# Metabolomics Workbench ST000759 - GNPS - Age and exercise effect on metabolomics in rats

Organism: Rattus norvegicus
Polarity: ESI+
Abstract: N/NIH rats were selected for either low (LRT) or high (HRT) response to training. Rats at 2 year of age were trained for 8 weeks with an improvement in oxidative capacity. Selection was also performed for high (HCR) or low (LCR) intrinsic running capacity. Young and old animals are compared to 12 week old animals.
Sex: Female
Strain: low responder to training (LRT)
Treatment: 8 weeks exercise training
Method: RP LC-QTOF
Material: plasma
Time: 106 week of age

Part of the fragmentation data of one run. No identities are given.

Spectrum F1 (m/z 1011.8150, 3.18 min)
# m/z (Th)  Relative intensity
309.212  4
635.491  3
653.504  3
667.521  81
727.542  12
1011.816  100

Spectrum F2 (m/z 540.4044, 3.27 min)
# m/z (Th)  Relative intensity
59.064  3
88.113  32
89.059  2
100.113  1
133.086  4
185.078  2
327.199  14
341.313  4
372.969  2
400.983  2
453.273  3
455.209  2
480.199  5
480.276  8
481.215  1
505.370  2
505.423  5
523.277  2
523.325  4
523.415  3
523.425  10
540.405  100

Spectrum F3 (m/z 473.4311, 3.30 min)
# m/z (Th)  Relative intensity
59.063  8
88.077  4
88.113  98
301.132  3
353.238  7
413.266  64
473.435  100

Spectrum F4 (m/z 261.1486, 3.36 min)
# m/z (Th)  Relative intensity
54.989  11
98.976  100
99.978  10
102.133  5
140.001  40
140.962  17
140.998  46
141.041  100
159.037  36
160.039  30
201.063  20
201.090  68
216.122  14
244.114  15

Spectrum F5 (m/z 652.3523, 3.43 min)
# m/z (Th)  Relative intensity
88.112  20
261.110  1
635.286  1
635.411  1
635.536  1
652.354  100

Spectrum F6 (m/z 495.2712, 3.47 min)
# m/z (Th)  Relative intensity
301.140  3
413.264  100
495.271  19

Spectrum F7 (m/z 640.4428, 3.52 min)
# m/z (Th)  Relative intensity
250.177  3
447.386  91
640.446  100

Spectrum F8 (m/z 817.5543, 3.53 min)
# m/z (Th)  Relative intensity
88.113  8
133.065  1
184.071  9
219.170  10
219.180  4
279.111  2
363.170  2
427.241  6
497.289  1
554.304  3
666.271  4
695.786  3
729.319  3
782.350  9
799.469  4
799.555  1
800.354  7
817.562  100

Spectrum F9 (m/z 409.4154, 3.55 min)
# m/z (Th)  Relative intensity
71.087  4
100.113  9
113.133  3
149.023  100
150.026  48
167.033  14
168.037  7
262.152  4
279.159  5
280.162  10
392.288  85
409.413  6

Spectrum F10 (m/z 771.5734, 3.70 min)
# m/z (Th)  Relative intensity
381.297  4
413.267  100
771.574  34

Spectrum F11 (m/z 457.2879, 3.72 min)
# m/z (Th)  Relative intensity
88.113  5
155.033  8
173.042  13
285.166  15
289.096  11
323.226  14
337.241  14
345.162  19
397.294  100
401.226  60
415.300  4
457.287  70

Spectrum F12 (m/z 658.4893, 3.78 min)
# m/z (Th)  Relative intensity
88.118  1
133.066  3
177.090  18
267.141  2
268.148  2
268.177  1
381.156  1
459.256  5
459.287  1
555.273  1
555.346  2
560.407  2
567.351  2
598.464  1
640.438  1
641.389  2
641.419  4
658.489  100

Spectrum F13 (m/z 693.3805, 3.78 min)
# m/z (Th)  Relative intensity
303.192  5
358.310  100
425.325  9
633.180  7
633.288  4
693.374  65

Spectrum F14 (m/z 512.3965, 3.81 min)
# m/z (Th)  Relative intensity
133.085  3
177.090  6
323.333  4
327.202  17
333.314  4
335.333  6
361.309  4
363.324  5
379.357  25
381.339  4
389.340  5
407.351  6
417.339  4
421.369  45
431.352  7
435.349  3
449.363  19
459.352  3
467.374  25
477.360  20
495.368  36
512.401  100

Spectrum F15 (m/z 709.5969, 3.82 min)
# m/z (Th)  Relative intensity
117.091  7
175.133  9
233.170  6
291.215  3
425.313  100
692.570  33
709.592  54

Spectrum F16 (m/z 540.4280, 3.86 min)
# m/z (Th)  Relative intensity
88.115  5
102.127  23
105.034  2
133.074  7
177.111  3
327.209  12
413.273  5
479.292  5
480.260  4
496.320  11
523.419  4
523.440  5
540.423  100

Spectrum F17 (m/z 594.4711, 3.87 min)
# m/z (Th)  Relative intensity
100.113  20
145.117  11
160.089  4
184.075  5
327.202  8
413.263  5
495.399  3
534.305  5
534.326  19
577.346  6
577.475  19
594.475  100

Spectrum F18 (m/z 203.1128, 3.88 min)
# m/z (Th)  Relative intensity
82.998  44
101.008  34
102.096  9
133.100  8
143.018  14
143.054  100
160.106  6
203.116  45

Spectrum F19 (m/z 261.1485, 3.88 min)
# m/z (Th)  Relative intensity
88.112  26
98.975  100
99.978  9
140.963  11
141.003  27
158.997  17
159.030  17
159.039  17
159.997  17
160.037  12
201.008  13
201.068  13
220.059  14

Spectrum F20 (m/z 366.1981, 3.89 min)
# m/z (Th)  Relative intensity
88.113  39
201.045  8
223.100  4
223.123  4
278.218  3
279.090  100
283.177  3
324.189  4
349.295  4

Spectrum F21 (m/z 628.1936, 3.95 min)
# m/z (Th)  Relative intensity
207.033  6
223.063  24
241.080  3
267.002  16
281.051  17
297.088  6
341.016  12
355.072  71
371.103  100
429.094  10
445.121  21
577.126  3
593.167  13
611.170  5
611.284  4
611.315  3
628.198  70

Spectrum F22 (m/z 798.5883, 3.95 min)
# m/z (Th)  Relative intensity
149.023  21
167.034  7
261.148  4
279.160  9
391.286  100
408.314  3
798.584  19

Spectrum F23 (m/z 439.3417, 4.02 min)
# m/z (Th)  Relative intensity
55.058  6
59.062  9
88.111  43
93.075  16
102.130  20
149.023  29
193.156  17
214.955  41
239.151  6
240.146  47
315.296  43
317.317  43
333.320  73
335.025  29
351.329  40
353.226  30
361.304  38
379.223  8
379.248  24
394.302  16
395.345  100
421.323  25

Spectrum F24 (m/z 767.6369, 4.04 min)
# m/z (Th)  Relative intensity
117.090  4
175.134  10
233.174  8
291.219  6
483.352  100
750.609  41
767.636  66

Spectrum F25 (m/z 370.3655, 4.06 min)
# m/z (Th)  Relative intensity
88.112  22
100.116  8
102.125  11
123.118  5
127.086  5
215.152  5
269.158  8
283.180  9
310.046  6
310.131  5
310.180  7
324.316  5
324.336  8
325.284  13
325.331  100
328.201  9
335.260  5
335.338  7
353.183  8
353.231  5
353.303  14
353.341  27

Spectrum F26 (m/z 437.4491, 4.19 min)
# m/z (Th)  Relative intensity
88.112  21
113.132  4
149.023  65
150.026  29
167.034  11
168.037  6
262.152  5
279.158  7
280.165  11
350.342  5
377.325  4
391.285  11
392.288  100
437.447  12

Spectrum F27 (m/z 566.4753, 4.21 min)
# m/z (Th)  Relative intensity
88.113  33
100.114  4
102.126  2
200.233  1
241.165  1
369.365  2
413.278  4
414.265  2
479.249  3
479.326  3
479.369  4
506.247  4
506.274  3
506.306  4
507.241  8
531.392  3
531.500  1
549.362  1
549.454  3
549.484  7
549.567  3
566.476  100

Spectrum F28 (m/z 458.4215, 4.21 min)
# m/z (Th)  Relative intensity
88.114  100
100.112  4
149.130  9
155.033  6
173.038  18
175.145  6
191.178  7
285.156  20
383.317  4
397.297  15
398.294  76
423.364  23
423.378  9
458.420  86

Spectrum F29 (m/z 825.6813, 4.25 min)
# m/z (Th)  Relative intensity
117.091  4
175.132  7
233.174  8
291.215  4
541.394  100
808.647  41
825.678  77

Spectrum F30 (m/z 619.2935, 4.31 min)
# m/z (Th)  Relative intensity
88.112  1
117.011  2
228.272  1
229.153  1
229.278  1
249.044  1
277.218  1
361.160  1
395.049  1
451.115  1
507.166  1
515.252  1
519.250  1
533.216  3
558.974  1
559.220  1
559.341  1
560.173  1
563.215  1
563.238  3
589.288  13
619.296  100
